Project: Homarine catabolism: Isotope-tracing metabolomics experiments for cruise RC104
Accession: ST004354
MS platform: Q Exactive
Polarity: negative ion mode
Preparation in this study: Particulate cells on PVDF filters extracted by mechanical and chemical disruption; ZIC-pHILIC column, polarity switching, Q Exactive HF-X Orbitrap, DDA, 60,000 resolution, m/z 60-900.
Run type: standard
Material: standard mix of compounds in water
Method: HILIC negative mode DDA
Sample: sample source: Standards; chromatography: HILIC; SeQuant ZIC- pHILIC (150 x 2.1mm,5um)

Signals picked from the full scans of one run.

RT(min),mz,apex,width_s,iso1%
10.04,204.0883,1.0e4,17,-
10.06,157.0512,6.0e4,14,-
10.06,93.0081,4.1e4,17,-
10.06,90.0084,3.3e4,12,-
10.06,198.0780,2.8e4,22,-
10.06,185.0825,2.2e4,13,-
10.06,146.0965,2.1e4,45,-
10.06,117.0194,1.9e4,50,-
10.06,304.9200,1.2e4,8,-
10.06,148.0618,1.1e4,8,-
10.06,157.0001,1.0e4,11,-
10.09,133.0509,7.4e4,21,-
10.09,66.0085,5.3e4,12,-
10.09,97.0646,3.1e4,12,-
10.09,172.0619,3.0e4,26,-
10.09,119.0238,2.5e4,55,-
10.09,84.0191,2.4e4,15,-
10.09,139.0502,2.2e4,22,-
10.09,69.0081,2.2e4,19,-
10.09,146.0543,2.2e4,16,-
10.09,162.0776,2.0e4,25,-
10.09,135.0301,1.9e4,27,-
10.09,67.0289,1.9e4,26,-
10.09,151.0615,1.9e4,10,-
10.09,179.0565,1.7e4,16,-
10.09,84.0442,1.6e4,33,-
10.09,184.0621,1.6e4,65,-
10.09,137.0458,1.3e4,43,-
10.09,76.0027,1.3e4,9,-
10.09,99.0551,1.1e4,17,-
10.09,338.8956,1.0e4,13,-
10.09,96.9344,1.0e4,14,-
10.11,61.0169,6.9e4,11,-
10.11,211.2802,4.5e4,28,-
10.11,157.0495,4.3e4,24,-
10.11,212.0187,3.1e4,10,-
10.11,212.2372,2.3e4,13,-
10.11,116.8987,1.6e4,15,-
10.13,216.1236,6.2e4,18,-
10.13,95.9748,6.0e4,168,-
10.13,212.8732,4.7e4,34,-
10.13,113.0596,2.6e4,21,-
10.13,109.0758,1.4e4,6,-
10.13,257.9209,1.1e4,8,-
10.16,210.0778,1.8e4,25,-
10.16,201.1001,1.2e4,25,-
10.16,115.0239,1.2e4,12,-
10.18,83.0125,2.9e4,21,-
10.18,215.0921,1.7e4,17,-
10.18,104.0241,1.5e4,34,-
10.18,159.8858,1.0e4,12,-
10.20,222.0979,3.2e4,11,-
10.20,94.9629,1.8e4,42,-
10.20,178.8145,1.3e4,31,-
10.20,174.0664,1.3e4,29,-
10.20,178.0614,1.2e4,15,-
10.20,158.0344,1.1e4,22,-
10.22,97.0394,4.5e4,85,-
10.22,109.5405,2.1e4,19,-
10.22,143.0189,1.7e4,12,-
10.22,110.0235,1.3e4,34,-
10.22,220.0317,1.2e4,16,-
10.22,82.0479,1.1e4,27,-
10.24,108.0191,4.6e4,31,-
10.24,66.0085,3.9e4,27,-
10.27,61.0010,5.8e4,8,-
10.27,197.0159,2.3e4,19,-
10.27,298.9031,1.3e4,13,-
10.29,144.1020,2.8e4,14,-
10.29,255.0070,2.0e4,20,-
10.29,179.0053,1.7e4,16,-
10.29,232.9239,1.2e4,8,-
10.31,135.0665,1.7e4,43,-
10.31,171.0192,1.1e4,12,-
10.33,96.9761,5.2e4,5,-
10.33,114.0297,2.2e4,17,-
10.33,260.1138,1.4e4,30,-
10.35,212.1233,1.5e4,25,-
10.35,194.9693,1.3e4,21,-
10.35,117.0909,1.2e4,13,-
10.35,294.9993,1.0e4,14,-
10.38,117.9275,2.3e4,39,-
10.40,61.0168,5.1e4,12,-
10.40,121.0283,4.4e4,20,-
10.42,280.0196,1.5e4,9,-
10.42,71.0126,1.1e4,20,-
10.44,90.9323,3.3e4,166,-
10.44,204.0179,1.5e4,14,-
10.44,172.0065,1.5e4,29,-
10.44,384.1112,1.2e4,16,-
10.44,227.2011,1.2e4,15,-
10.46,172.9163,1.0e4,13,-
10.48,405.0961,1.6e4,20,-
10.50,61.0171,6.9e4,8,-
10.50,121.0283,3.4e4,5,-
10.50,100.0027,1.1e4,54,-
10.50,287.0771,1.0e4,10,-
10.52,138.0662,6.5e4,8,-
10.52,108.0191,5.9e4,6,-
10.52,65.9972,4.7e4,8,-
10.52,121.0395,4.3e4,6,-
10.52,161.0459,3.3e4,6,-
10.52,84.0191,3.3e4,15,-
10.52,160.0508,3.0e4,10,-
10.52,76.9868,2.8e4,5,-
10.52,104.0241,2.3e4,5,-
10.52,210.0777,2.0e4,15,-
10.52,174.0777,1.9e4,26,-
10.52,228.0885,1.9e4,11,-
10.52,135.0301,1.5e4,15,-
10.52,147.0299,1.5e4,14,-
10.52,423.0939,1.4e4,14,-
10.52,188.0570,1.2e4,11,-
10.52,274.9086,1.2e4,10,-
10.55,88.0391,5.0e4,41,-
10.55,211.2804,3.8e4,18,-
10.55,157.9969,1.9e4,94,-
10.55,92.9277,1.5e4,119,-
10.55,118.0078,1.3e4,33,-
10.55,338.8958,1.2e4,14,-
10.57,94.9917,5.1e4,56,-
10.57,134.0461,4.9e4,23,-
10.57,211.9117,2.0e4,19,-
10.57,128.0705,1.0e4,27,-
10.59,159.0666,5.1e4,5,-
10.59,212.0188,2.1e4,11,-
10.59,158.0714,1.5e4,14,-
10.59,146.0543,1.3e4,23,-
10.61,90.0085,3.6e4,20,-
10.61,146.0713,3.1e4,16,-
10.61,100.9448,1.7e4,24,-
10.61,184.0066,1.4e4,48,-
10.61,445.0758,1.3e4,16,-
10.61,212.1238,1.2e4,8,-
10.64,73.0282,6.7e4,61,-
10.64,259.0134,1.6e4,17,-
10.64,245.9135,1.5e4,5,-
10.64,125.8985,1.2e4,14,-
10.66,243.0358,5.1e4,17,-
10.66,225.0376,3.3e4,18,-
10.66,182.0427,2.4e4,15,-
10.66,317.0038,1.8e4,14,-
10.66,405.0834,1.6e4,20,-
10.66,314.8811,1.2e4,10,-
10.67,283.0285,2.6e4,15,-
10.67,199.9564,1.6e4,74,-
10.67,107.0367,1.4e4,6,-
10.67,211.0665,1.2e4,11,-
10.69,116.0705,6.0e4,15,-
10.69,266.0516,4.1e4,15,-
10.69,61.0360,3.5e4,33,-
10.71,200.0408,5.6e4,15,-
10.71,118.0215,3.9e4,18,-
10.71,301.0265,2.4e4,13,-
10.71,216.0185,2.0e4,14,-
10.71,240.0336,1.8e4,14,-
10.71,112.9980,1.4e4,19,-
10.71,61.0201,1.1e4,22,-
10.73,99.0075,4.2e4,28,-
10.73,88.0027,1.5e4,134,-
10.73,270.0655,1.3e4,21,-
10.73,274.0092,1.3e4,9,-
10.73,288.9577,1.2e4,22,-
10.76,211.2799,4.0e4,14,-
10.76,94.9629,2.8e4,36,-
10.76,161.0459,1.3e4,27,-
10.76,120.0191,1.1e4,10,-
10.77,212.1326,3.4e4,14,-
10.77,258.0318,2.7e4,19,-
10.77,217.0711,2.1e4,17,-
10.77,340.9162,1.3e4,54,-
10.77,61.0053,1.0e4,5,-
10.80,61.0170,5.5e4,13,-
10.80,61.9980,2.6e4,86,-
10.80,87.0187,1.2e4,71,-
10.82,189.0759,6.6e4,15,-
10.82,245.9135,1.7e4,37,-
10.82,112.0392,1.6e4,31,-
10.82,246.9295,1.5e4,16,-
10.85,338.8958,1.4e4,6,-
10.85,140.0193,1.1e4,16,-
10.87,95.0238,5.7e4,12,-
10.87,100.0391,4.3e4,27,-
10.87,121.0283,3.9e4,27,-
10.87,149.0459,3.1e4,32,-
10.87,198.0780,2.7e4,8,-
10.87,144.0557,2.7e4,14,-
10.87,98.0347,1.7e4,13,-
10.87,94.0034,1.5e4,12,-
10.87,69.0081,1.3e4,12,-
10.89,159.0667,5.6e4,22,-
10.89,146.0349,2.9e4,5,-
10.89,93.0081,2.7e4,22,-
10.89,89.0132,2.1e4,8,-
10.89,174.0665,2.0e4,21,-
10.89,183.0669,1.6e4,8,-
10.89,164.0820,1.6e4,33,-
10.89,225.0888,1.6e4,54,-
10.89,241.9229,1.5e4,21,-
10.89,185.0825,1.5e4,25,-
